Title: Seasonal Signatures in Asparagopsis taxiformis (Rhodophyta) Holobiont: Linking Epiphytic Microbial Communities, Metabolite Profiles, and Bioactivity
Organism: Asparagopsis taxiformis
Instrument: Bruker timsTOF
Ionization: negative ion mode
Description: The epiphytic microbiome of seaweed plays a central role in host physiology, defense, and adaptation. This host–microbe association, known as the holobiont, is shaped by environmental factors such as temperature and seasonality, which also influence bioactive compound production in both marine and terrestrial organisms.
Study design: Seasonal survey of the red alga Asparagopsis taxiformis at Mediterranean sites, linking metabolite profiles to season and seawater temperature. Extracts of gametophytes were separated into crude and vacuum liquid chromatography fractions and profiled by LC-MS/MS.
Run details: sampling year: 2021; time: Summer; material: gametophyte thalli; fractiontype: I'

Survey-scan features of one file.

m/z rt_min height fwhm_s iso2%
479.483 10.78 1.7e3 62 -
171.103 10.78 1.5e3 53 -
717.573 10.81 1.9e3 47 -
237.099 10.81 1.8e3 48 -
531.374 10.81 1.6e3 60 -
779.571 10.81 1.3e3 21 -
743.531 10.84 2.2e3 13 -
510.263 10.84 2.1e3 128 -
783.526 10.84 1.6e3 19 -
671.297 10.84 1.5e3 11 -
540.329 10.84 1.4e3 21 -
764.578 10.84 1.3e3 41 -
467.232 10.87 2.4e3 74 -
121.030 10.87 2.3e3 67 -
831.582 10.87 1.8e3 8 -
607.457 10.87 1.7e3 13 -
691.436 10.87 1.5e3 11 -
818.569 10.87 1.5e3 8 -
689.434 10.87 1.5e3 8 -
433.263 10.87 1.4e3 46 -
791.541 10.87 1.3e3 13 -
867.585 10.90 2.5e3 13 -
657.335 10.90 2.4e3 43 -
725.413 10.90 2.2e3 9 -
669.604 10.90 2.2e3 41 -
108.996 10.90 2.1e3 21 -
526.312 10.90 1.9e3 48 -
680.619 10.90 1.7e3 35 -
1023.681 10.90 1.7e3 8 -
713.428 10.90 1.6e3 20 -
129.056 10.90 1.5e3 21 -
751.455 10.90 1.5e3 17 -
761.614 10.90 1.2e3 18 -
731.436 10.93 2.6e3 44 -
320.998 10.93 2.4e3 8 -
647.306 10.93 2.4e3 42 -
367.162 10.93 2.3e3 63 -
624.530 10.93 2.3e3 8 -
755.426 10.93 2.3e3 33 -
845.636 10.93 2.3e3 45 -
141.017 10.93 2.2e3 55 -
455.271 10.93 2.0e3 100 -
446.242 10.93 2.0e3 96 -
725.454 10.93 1.8e3 71 -
610.504 10.93 1.8e3 24 -
726.625 10.93 1.8e3 40 -
763.454 10.93 1.6e3 8 -
365.219 10.93 1.6e3 49 -
773.632 10.93 1.6e3 32 -
265.148 10.93 1.5e3 34 -
749.458 10.93 1.5e3 11 -
553.312 10.93 1.4e3 36 -
753.548 10.93 1.4e3 16 -
717.610 10.96 2.6e3 66 -
585.360 10.96 2.6e3 67 -
718.576 10.96 2.0e3 23 -
478.884 10.96 2.0e3 9 -
297.244 10.96 1.9e3 39 -
710.264 10.96 1.7e3 9 -
517.281 10.96 1.6e3 53 -
555.310 10.96 1.4e3 43 -
486.273 10.96 1.4e3 14 -
681.485 10.96 1.4e3 20 -
420.153 10.96 1.3e3 14 -
539.389 10.96 1.1e3 13 -
855.462 11.00 2.6e3 12 -
945.479 11.00 2.5e3 20 -
328.287 11.00 2.4e3 11 -
846.638 11.00 2.1e3 39 -
363.185 11.00 2.1e3 95 -
264.819 11.00 1.2e3 10 -
763.578 11.03 2.5e3 64 -
214.835 11.03 2.4e3 29 -
411.170 11.03 2.4e3 95 -
839.537 11.03 2.3e3 21 -
550.386 11.03 2.2e3 77 -
903.447 11.03 2.2e3 9 -
669.412 11.03 1.9e3 20 -
311.117 11.03 1.9e3 71 -
425.185 11.03 1.5e3 22 -
668.547 11.03 1.5e3 9 -
343.268 11.03 1.5e3 59 -
288.779 11.03 1.4e3 21 -
294.179 11.03 1.3e3 14 -
383.175 11.06 2.6e3 56 -
539.326 11.06 2.6e3 76 -
662.326 11.06 2.3e3 8 -
144.965 11.06 2.2e3 205 -
536.382 11.06 1.9e3 29 -
199.170 11.06 1.7e3 111 -
174.841 11.06 1.7e3 46 -
174.077 11.06 1.5e3 27 -
586.484 11.09 2.1e3 13 -
502.418 11.09 1.4e3 35 -
380.714 11.11 2.4e3 47 -
554.363 11.11 1.4e3 21 -
480.307 11.11 1.4e3 21 -
404.327 11.11 1.3e3 45 -
673.561 11.13 1.7e3 7 -
733.434 11.13 1.6e3 43 -
586.462 11.13 1.4e3 5 -
368.362 11.13 1.4e3 9 -
702.543 11.15 1.9e3 10 -
421.149 11.15 1.9e3 87 -
791.535 11.15 1.9e3 9 -
517.405 11.15 1.6e3 11 -
747.543 11.15 1.5e3 12 -
983.415 11.15 1.5e3 6 -
605.447 11.15 1.4e3 22 -
118.918 11.15 1.3e3 8 -
1001.640 11.17 2.2e3 8 -
343.020 11.17 1.8e3 6 -
850.506 11.17 1.7e3 16 -
737.442 11.17 1.5e3 12 -
284.263 11.17 1.3e3 13 -
740.641 11.17 1.2e3 27 -
615.362 11.19 1.9e3 16 -
840.477 11.19 1.3e3 22 -
797.543 11.21 2.4e3 18 -
848.561 11.21 2.2e3 23 -
302.988 11.21 1.4e3 8 -
861.574 11.23 2.1e3 36 -
320.999 11.23 1.8e3 8 -
451.452 11.23 1.8e3 36 -
486.310 11.25 2.3e3 26 -
102.957 11.29 1.6e3 7 -
699.476 11.31 1.5e3 12 -
326.271 11.33 1.6e3 8 -
476.276 11.33 1.2e3 5 -
640.301 11.36 1.7e3 9 -
678.278 11.38 2.5e3 10 -
677.282 11.38 1.7e3 10 -
423.421 11.49 1.9e3 28 -
327.291 11.51 1.6e3 20 -
563.552 11.54 2.2e3 49 -
299.259 11.62 1.4e3 19 -
316.890 11.66 2.3e3 18 -
234.921 11.66 2.0e3 19 -
156.944 11.66 1.7e3 16 -
290.903 11.66 1.6e3 12 -
256.923 11.68 1.6e3 10 -
416.814 11.70 2.1e3 8 -
380.848 11.72 1.6e3 8 -
259.192 11.72 1.3e3 22 -
135.895 11.74 2.6e3 21 -
374.860 11.74 1.9e3 11 -
238.892 11.74 1.5e3 10 -
436.821 11.74 1.3e3 9 -
132.900 11.74 1.3e3 6 -
314.894 11.75 2.0e3 18 -
356.848 11.75 1.7e3 10 -
525.212 11.75 1.5e3 7 -
354.853 11.79 2.6e3 17 -
274.879 11.82 2.4e3 12 -
156.955 11.82 1.6e3 5 -
248.895 11.84 1.6e3 13 -
119.947 11.86 1.5e3 6 -
180.926 11.88 2.3e3 27 -
288.888 11.90 1.4e3 9 -
116.972 11.95 1.8e3 27 -
368.837 11.97 1.3e3 7 -
156.921 11.97 1.1e3 16 -
237.871 12.00 2.5e3 16 -
178.903 12.00 2.3e3 46 -
394.853 12.00 1.6e3 36 -
498.820 12.00 1.5e3 18 -
475.178 12.00 1.5e3 7 -
236.870 12.00 1.4e3 7 -
162.894 12.02 2.6e3 17 -
159.894 12.02 1.9e3 12 -
242.873 12.02 1.4e3 7 -
238.870 12.05 2.4e3 14 -
160.893 12.05 2.3e3 14 -
156.895 12.05 1.7e3 14 -
522.807 12.07 2.4e3 28 -
234.872 12.07 2.3e3 12 -
138.911 12.07 2.2e3 51 -
562.800 12.07 2.0e3 29 -
115.921 12.07 2.0e3 30 -
375.856 12.09 2.4e3 26 -
474.848 12.09 1.7e3 28 -
628.771 12.12 2.3e3 21 -
930.689 12.12 2.0e3 19 -
192.912 12.12 2.0e3 42 -
685.777 12.12 2.0e3 17 -
390.832 12.12 1.9e3 26 -
166.957 12.12 1.8e3 33 -
734.737 12.12 1.3e3 9 -
556.798 12.12 1.3e3 19 -
253.093 12.14 1.7e3 31 -
428.855 12.14 1.5e3 9 -
646.786 12.14 1.4e3 11 -
534.817 12.14 1.2e3 6 -
540.821 12.15 2.0e3 26 -
840.700 12.15 1.8e3 18 -
652.789 12.15 1.3e3 15 -
351.891 12.15 1.2e3 10 -
456.804 12.17 1.9e3 24 -
596.784 12.17 1.5e3 14 -
673.768 12.17 1.5e3 11 -
